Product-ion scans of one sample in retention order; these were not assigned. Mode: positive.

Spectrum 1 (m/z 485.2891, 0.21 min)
133.030 100
147.118 16
168.957 15
333.111 23
335.237 11
351.143 53
403.102 11
458.824 13
467.280 51
468.436 12

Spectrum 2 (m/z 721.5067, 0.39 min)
581.354 54
619.300 38
653.412 86
661.144 38
665.438 45
676.688 46
677.578 61
703.354 100
704.459 63
705.593 34

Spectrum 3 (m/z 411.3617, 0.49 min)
121.010 11
271.169 9
275.189 21
289.339 9
299.175 9
313.184 13
327.197 19
355.307 9
393.249 100
394.243 15

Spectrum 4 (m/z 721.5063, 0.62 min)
581.289 74
619.446 29
637.441 27
653.444 100
665.375 46
677.211 53
694.785 23
703.298 71
704.465 34
705.615 40

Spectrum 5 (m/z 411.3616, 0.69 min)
271.103 11
275.190 18
299.229 8
313.172 8
327.221 10
351.116 8
383.291 8
393.223 100
394.246 15
411.359 11

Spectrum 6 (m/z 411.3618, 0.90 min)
121.078 8
269.217 7
271.163 11
275.166 20
287.257 8
313.185 8
327.127 8
351.187 10
393.277 100
394.287 10

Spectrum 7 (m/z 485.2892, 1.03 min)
133.003 100
168.984 12
243.087 10
303.137 11
333.170 18
335.158 13
351.134 50
359.176 12
458.746 11
467.279 63

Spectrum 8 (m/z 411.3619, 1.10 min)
121.020 10
191.035 9
271.207 9
275.247 18
313.242 13
327.275 10
351.186 10
393.285 100
394.296 12
411.362 16

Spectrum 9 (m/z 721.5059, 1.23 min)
581.334 50
619.328 32
637.383 34
653.483 77
661.648 29
665.555 37
676.800 33
694.739 29
703.508 100
705.587 58

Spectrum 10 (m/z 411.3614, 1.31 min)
121.067 11
217.087 8
271.131 13
275.165 21
285.227 9
289.236 12
313.278 14
327.242 16
393.273 100
394.216 17

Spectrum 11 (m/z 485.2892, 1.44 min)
133.057 100
147.015 11
169.106 12
333.169 18
335.227 10
351.185 38
440.975 9
458.966 9
467.400 42
468.416 11

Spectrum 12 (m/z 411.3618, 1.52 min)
121.084 10
271.267 11
275.246 18
285.223 9
287.217 8
299.201 10
327.311 13
351.382 8
393.320 100
394.290 11

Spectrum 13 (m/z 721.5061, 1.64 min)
581.400 28
653.348 26
665.381 17
676.967 18
678.106 15
694.871 11
703.582 42
704.544 10
705.613 24
721.505 100

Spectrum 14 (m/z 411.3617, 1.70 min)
121.041 9
271.216 10
275.210 17
287.138 8
313.205 11
327.214 9
351.171 9
375.184 10
393.258 100
394.257 14

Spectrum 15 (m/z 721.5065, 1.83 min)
581.277 61
619.435 25
653.334 100
660.726 25
661.662 30
665.392 31
676.877 48
703.388 87
704.415 26
705.436 78

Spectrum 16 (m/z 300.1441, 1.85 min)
227.923 8
240.240 42
241.002 34
254.262 11
255.168 10
258.089 24
265.176 9
270.006 7
282.157 100
283.215 93

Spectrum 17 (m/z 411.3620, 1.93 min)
121.055 9
271.180 11
275.253 18
289.240 7
299.234 9
313.230 8
327.135 11
383.292 8
393.266 100
394.368 13

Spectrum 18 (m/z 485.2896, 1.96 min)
133.047 100
147.062 12
169.030 12
333.171 20
335.227 12
351.165 41
359.054 11
403.119 8
440.691 8
467.331 46

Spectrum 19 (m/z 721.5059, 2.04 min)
581.303 70
619.440 19
653.358 61
661.063 15
663.452 20
665.346 16
676.661 19
703.528 100
704.513 23
705.515 37

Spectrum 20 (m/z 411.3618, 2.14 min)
121.077 12
271.236 12
275.211 22
313.161 11
327.320 13
341.302 9
383.246 9
393.305 100
394.291 18
411.362 22

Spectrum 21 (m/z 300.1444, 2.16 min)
240.242 14
241.052 11
243.211 9
251.044 8
254.163 14
255.221 24
258.175 9
272.213 12
282.183 100
283.115 93

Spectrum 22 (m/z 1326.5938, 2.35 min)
345.079 50
431.198 67
517.168 100
603.304 93
689.383 73
775.512 68
861.571 54
947.391 52
1033.458 50
1291.586 65

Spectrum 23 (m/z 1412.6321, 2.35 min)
431.149 74
499.131 43
517.215 100
603.306 85
689.322 70
775.387 56
861.325 50
947.436 47
1291.575 47
1377.776 50

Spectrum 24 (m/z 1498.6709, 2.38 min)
431.096 83
499.108 54
517.180 100
585.217 51
603.388 84
671.288 53
689.306 82
775.354 82
947.440 48
1463.474 55

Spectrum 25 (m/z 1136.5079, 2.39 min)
240.960 45
327.031 100
413.013 59
499.046 71
517.219 56
585.241 62
671.194 82
689.244 47
757.178 68
1118.666 53

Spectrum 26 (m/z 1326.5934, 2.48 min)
345.165 48
431.143 74
517.216 90
603.182 100
689.278 77
775.278 84
861.394 54
1033.454 38
1223.353 38
1291.509 65

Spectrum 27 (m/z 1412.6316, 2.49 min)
345.196 54
431.169 83
517.119 87
585.099 46
603.218 84
689.345 98
775.276 100
861.380 75
947.458 52
1377.588 53

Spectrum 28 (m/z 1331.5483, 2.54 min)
797.415 54
815.444 61
883.426 66
969.460 82
987.451 74
1055.488 71
1073.506 68
1141.604 100
1227.616 76
1245.690 58

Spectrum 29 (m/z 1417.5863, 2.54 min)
539.208 19
625.246 20
711.283 18
797.318 19
883.355 20
901.366 13
969.390 14
1055.431 14
1141.466 11
1417.586 100

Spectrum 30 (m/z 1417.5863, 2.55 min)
883.519 79
901.472 74
969.551 60
1055.523 84
1073.574 76
1141.475 100
1227.626 75
1245.510 58
1313.631 66
1331.678 67

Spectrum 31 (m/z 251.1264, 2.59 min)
153.054 4
177.054 15
193.083 19
195.065 67
233.116 5
251.125 100

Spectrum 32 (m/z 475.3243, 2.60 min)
123.041 1
137.057 1
195.099 1
197.078 1
211.094 1
255.120 1
303.081 2
389.118 1
443.188 3
475.324 100

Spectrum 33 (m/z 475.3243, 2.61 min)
387.167 20
389.082 21
393.168 12
401.182 11
415.250 11
439.285 9
443.194 13
457.263 54
458.208 6
475.318 100

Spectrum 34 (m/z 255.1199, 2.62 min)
122.989 30
136.992 28
138.097 4
181.019 71
195.030 100
197.010 6
209.128 3
219.163 3
223.046 10
237.032 25

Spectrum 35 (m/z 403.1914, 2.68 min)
123.041 61
137.057 55
181.083 39
183.062 29
195.099 32
197.078 81
211.094 37
255.120 100
271.114 36
329.157 73

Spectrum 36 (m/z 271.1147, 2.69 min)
113.147 5
123.033 9
125.027 8
137.012 28
139.072 5
181.091 5
183.062 7
197.059 100
239.082 12
253.138 31

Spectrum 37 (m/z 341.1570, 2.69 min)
123.041 9
137.058 7
181.083 13
183.062 22
193.083 9
209.078 41
209.115 5
211.094 5
267.120 11
341.156 100

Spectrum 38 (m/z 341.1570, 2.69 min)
181.108 24
183.018 32
193.064 32
209.043 90
223.092 23
253.114 29
267.137 45
281.160 25
309.199 36
323.168 100

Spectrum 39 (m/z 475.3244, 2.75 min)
137.057 1
181.084 1
195.099 1
197.078 1
255.120 1
269.136 1
443.188 4
475.324 100

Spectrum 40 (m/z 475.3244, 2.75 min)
269.164 9
387.257 27
389.243 10
393.156 12
401.179 17
415.220 26
439.250 11
443.288 28
457.256 100
458.225 13

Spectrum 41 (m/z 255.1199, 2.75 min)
109.101 4
123.041 37
137.057 5
138.065 5
139.075 4
181.083 100
195.138 57
197.078 5
223.094 8
255.120 91

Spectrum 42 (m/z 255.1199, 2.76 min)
123.013 18
137.026 16
181.053 44
195.106 100
197.054 4
223.138 4
237.148 19

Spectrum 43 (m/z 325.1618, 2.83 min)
192.991 75
207.069 16
237.115 56
251.085 33
265.068 37
267.069 28
290.259 17
293.098 21
307.119 100
308.152 22

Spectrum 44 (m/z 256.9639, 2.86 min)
180.979 10
196.054 23
197.003 29
198.936 9
215.057 11
224.957 21
229.153 12
238.048 14
239.036 100
239.992 25

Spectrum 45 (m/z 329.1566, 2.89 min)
122.979 8
137.011 28
181.022 20
183.008 36
197.031 20
239.035 8
255.068 100
259.139 7
269.149 9
311.117 38

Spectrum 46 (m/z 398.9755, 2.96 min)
255.086 12
256.889 40
339.177 17
357.233 24
358.137 33
367.178 11
371.196 9
376.095 9
380.177 16
381.182 100

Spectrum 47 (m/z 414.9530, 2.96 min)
256.866 9
345.184 7
347.133 10
355.145 10
357.117 7
369.245 6
373.179 6
379.204 12
396.279 20
397.201 100

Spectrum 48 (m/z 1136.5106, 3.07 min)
240.903 51
326.937 100
413.208 43
431.160 36
499.118 77
517.228 45
585.199 75
671.178 84
757.408 37
1118.616 42

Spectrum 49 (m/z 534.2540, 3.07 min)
110.071 14
173.081 100
209.139 9
237.135 14
336.203 16
409.008 8
410.012 9
435.270 14
506.345 10
534.260 13

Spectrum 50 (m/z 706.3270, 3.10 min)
155.070 7
173.080 100
312.154 4

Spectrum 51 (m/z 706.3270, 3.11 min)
172.984 100
258.994 45
345.026 47
431.030 25
646.360 6
671.397 8
674.393 7
687.553 23
688.468 46
689.390 28

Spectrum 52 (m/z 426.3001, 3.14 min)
269.988 14
326.064 15
366.120 23
381.158 9
384.273 11
385.145 10
390.158 12
391.182 14
408.171 100
409.194 58

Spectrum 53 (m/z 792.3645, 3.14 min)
155.070 4
173.081 100

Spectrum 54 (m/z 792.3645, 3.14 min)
172.984 100
258.909 58
345.033 62
430.996 41
517.301 11
732.471 8
748.605 7
756.463 10
774.508 63
775.500 14

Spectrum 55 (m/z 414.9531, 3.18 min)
256.927 8
345.136 5
347.086 9
355.208 7
357.116 5
369.213 6
379.176 12
387.279 4
396.200 21
397.180 100

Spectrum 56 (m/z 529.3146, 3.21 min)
333.167 8
349.137 13
351.177 12
437.304 9
469.239 11
477.305 15
493.282 35
495.305 27
511.239 100
512.317 7

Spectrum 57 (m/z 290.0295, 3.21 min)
164.994 11
227.112 13
231.086 13
243.120 14
247.136 10
248.133 14
258.076 12
271.080 63
272.115 100
273.058 75

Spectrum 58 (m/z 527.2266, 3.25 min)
153.022 8
160.987 6
171.030 7
313.101 7
331.086 15
349.120 48
467.179 7
491.210 13
508.572 11
509.269 100

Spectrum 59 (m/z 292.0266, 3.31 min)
170.060 25
208.194 7
215.133 8
239.119 12
250.129 7
257.125 48
264.121 6
273.122 34
274.179 99
275.187 100

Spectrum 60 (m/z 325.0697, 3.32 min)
251.084 6
265.168 11
267.123 10
269.111 6
279.192 8
289.124 13
293.072 8
306.149 17
307.132 100
308.120 9

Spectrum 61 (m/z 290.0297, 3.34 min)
220.087 9
227.219 13
230.221 8
243.212 13
247.292 12
255.192 17
270.108 17
271.090 44
272.194 80
273.160 100

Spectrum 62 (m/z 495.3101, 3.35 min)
135.117 18
341.246 11
343.190 12
369.241 15
391.226 18
393.241 37
411.252 28
459.289 25
477.300 96
495.313 100

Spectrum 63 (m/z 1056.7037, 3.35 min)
988.892 9
996.540 15
997.379 12
1012.663 26
1020.644 12
1024.683 13
1028.453 10
1037.515 9
1038.653 100
1039.587 25

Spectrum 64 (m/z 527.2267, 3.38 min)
153.059 11
161.073 5
171.047 9
313.107 10
331.100 16
349.126 69
491.292 7
509.224 100
510.249 3

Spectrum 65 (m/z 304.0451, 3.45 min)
183.174 18
284.039 3
286.061 2
304.046 100

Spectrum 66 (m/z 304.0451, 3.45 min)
183.152 100
285.138 11
286.142 12
287.102 7

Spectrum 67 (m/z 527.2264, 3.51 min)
153.018 12
161.009 6
171.042 11
313.097 15
331.121 23
349.130 68
491.284 6
508.443 5
509.255 100
510.272 5

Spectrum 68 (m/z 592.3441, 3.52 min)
295.078 12
394.158 23
479.326 8
493.271 100
516.355 19
521.326 30
547.361 18
564.381 65
574.344 53
575.328 12

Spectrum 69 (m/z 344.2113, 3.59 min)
281.155 11
288.192 9
299.088 11
308.271 8
309.139 10
312.114 10
316.269 9
325.280 26
326.147 100
327.120 67

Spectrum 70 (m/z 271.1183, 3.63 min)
175.101 9
211.196 14
215.131 11
225.251 17
229.164 15
235.187 10
239.042 9
243.040 21
253.158 100
254.135 20

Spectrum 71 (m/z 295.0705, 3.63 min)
149.090 6
237.115 4
239.179 4
241.304 3
249.211 4
259.199 14
276.222 12
277.178 100
278.247 15

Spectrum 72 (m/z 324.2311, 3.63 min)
278.216 5
279.073 7
288.190 8
289.085 7
292.175 10
296.118 6
305.174 28
306.132 100
307.126 42
310.099 8

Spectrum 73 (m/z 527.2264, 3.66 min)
153.055 13
161.030 7
171.082 12
313.159 11
331.139 24
349.147 57
467.150 4
491.283 9
509.224 100
510.163 8

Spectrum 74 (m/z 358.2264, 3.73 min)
273.194 5
295.269 5
298.189 5
312.373 5
329.194 7
330.288 5
339.188 30
340.186 43
341.194 20
358.224 100

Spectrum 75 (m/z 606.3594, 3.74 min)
394.261 13
408.238 22
493.331 40
507.320 100
530.402 35
535.363 27
561.415 20
578.375 73
588.395 37
589.420 16

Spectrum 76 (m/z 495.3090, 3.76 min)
133.101 17
135.117 23
341.175 14
343.190 15
393.242 30
411.252 22
439.205 12
459.289 27
477.301 67
495.314 100

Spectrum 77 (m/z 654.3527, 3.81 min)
312.142 72
313.145 10
541.375 8
618.457 14
619.433 10
622.438 8
626.422 13
635.578 11
636.423 100
637.413 32

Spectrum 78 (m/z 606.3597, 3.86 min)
295.134 13
394.237 20
408.198 11
493.274 47
507.285 100
530.403 17
535.312 26
561.428 16
578.412 67
588.447 28

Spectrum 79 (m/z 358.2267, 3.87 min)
294.097 12
312.250 10
313.208 14
314.161 12
326.219 12
330.271 11
339.290 27
340.208 100
341.184 57
342.023 19

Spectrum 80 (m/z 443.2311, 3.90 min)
359.121 7
383.148 6
385.228 4
397.292 7
399.320 5
407.169 15
415.323 6
424.305 6
425.238 100
426.212 4

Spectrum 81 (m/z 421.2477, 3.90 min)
301.216 7
319.226 4
367.262 3
385.273 16
403.284 100
421.252 84

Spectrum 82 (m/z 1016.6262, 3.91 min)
592.322 6
643.356 25
661.396 100
851.535 7
998.634 47
999.611 3

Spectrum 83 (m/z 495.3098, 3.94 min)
133.101 24
135.117 25
147.080 20
161.060 22
343.190 18
393.241 34
411.252 26
459.289 40
477.300 88
495.313 100

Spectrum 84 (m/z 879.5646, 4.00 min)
256.165 82
298.212 52
327.202 90
369.249 84
395.264 71
398.239 91
440.286 100
466.302 72
511.323 95
582.360 71

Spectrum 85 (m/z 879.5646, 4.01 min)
582.380 14
624.519 16
653.483 12
695.532 24
737.565 30
766.545 91
808.586 46
834.629 29
851.610 36
861.619 100

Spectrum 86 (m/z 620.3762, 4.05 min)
309.153 11
408.258 32
507.310 100
521.333 93
535.324 25
544.423 47
549.298 20
575.388 20
592.403 92
602.435 34

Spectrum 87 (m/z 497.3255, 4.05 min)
133.101 27
135.117 61
147.080 43
239.091 37
395.257 44
411.252 31
423.253 22
461.305 64
479.316 100
497.330 79

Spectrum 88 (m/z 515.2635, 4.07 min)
147.022 5
153.039 8
163.039 5
171.039 5
317.163 6
333.180 14
335.177 41
351.198 29
479.277 33
497.279 100

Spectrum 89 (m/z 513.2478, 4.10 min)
147.034 7
153.048 7
171.065 5
299.106 5
313.121 5
331.133 6
335.181 27
349.137 36
477.297 14
495.270 100

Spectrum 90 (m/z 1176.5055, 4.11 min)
720.822 5
776.326 5
1028.493 5
1108.626 5
1118.728 12
1132.713 8
1140.629 9
1144.723 8
1158.714 100
1168.476 9

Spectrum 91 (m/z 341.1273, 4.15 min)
285.076 1
323.165 1
326.041 2
341.128 100

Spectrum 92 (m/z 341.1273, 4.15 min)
267.162 6
281.149 12
283.264 6
285.091 22
295.250 10
299.255 10
305.316 12
322.324 17
323.228 100
324.168 8

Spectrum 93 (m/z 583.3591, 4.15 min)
385.266 21
397.312 14
484.360 100
515.411 10
538.296 22
539.459 26
547.411 8
555.401 84
564.549 13
565.368 71

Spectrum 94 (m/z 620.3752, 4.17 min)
408.232 26
507.314 100
521.342 81
535.388 30
544.375 20
549.324 18
575.460 20
592.418 86
602.368 26
620.379 18

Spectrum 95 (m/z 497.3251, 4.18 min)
133.101 27
135.117 50
145.065 27
147.080 49
239.091 37
395.258 46
411.252 25
461.305 55
479.316 100
497.330 74

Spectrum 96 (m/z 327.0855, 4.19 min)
227.062 12
267.143 8
285.203 9
291.172 8
299.157 8
308.188 20
309.129 100
310.134 9
313.100 10
327.090 10

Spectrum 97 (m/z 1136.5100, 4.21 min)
327.163 93
413.236 57
431.159 94
499.117 100
517.223 87
585.326 62
603.288 90
671.099 90
689.295 68
1118.724 69

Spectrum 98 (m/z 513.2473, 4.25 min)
147.010 8
153.041 9
171.048 7
299.110 5
313.118 6
331.129 9
335.169 38
349.138 42
477.354 9
495.246 100

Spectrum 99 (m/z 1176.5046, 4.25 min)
661.237 9
842.462 8
852.466 8
865.805 7
1116.419 7
1118.722 14
1140.689 12
1145.597 9
1153.966 8
1158.731 100

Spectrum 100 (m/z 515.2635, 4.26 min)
147.015 7
153.031 11
171.016 6
299.106 7
317.148 6
333.159 12
335.129 31
351.165 19
479.249 28
497.228 100

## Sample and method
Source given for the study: soil microbial community
Instrument: LTQ Orbitrap Velos Pro
Preparation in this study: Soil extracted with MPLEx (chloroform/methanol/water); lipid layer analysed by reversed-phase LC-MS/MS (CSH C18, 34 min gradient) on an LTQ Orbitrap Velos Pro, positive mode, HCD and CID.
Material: arid grassland soil
Treatment: dry soil, no rewetting
Time: 0 min after wet-up
Method: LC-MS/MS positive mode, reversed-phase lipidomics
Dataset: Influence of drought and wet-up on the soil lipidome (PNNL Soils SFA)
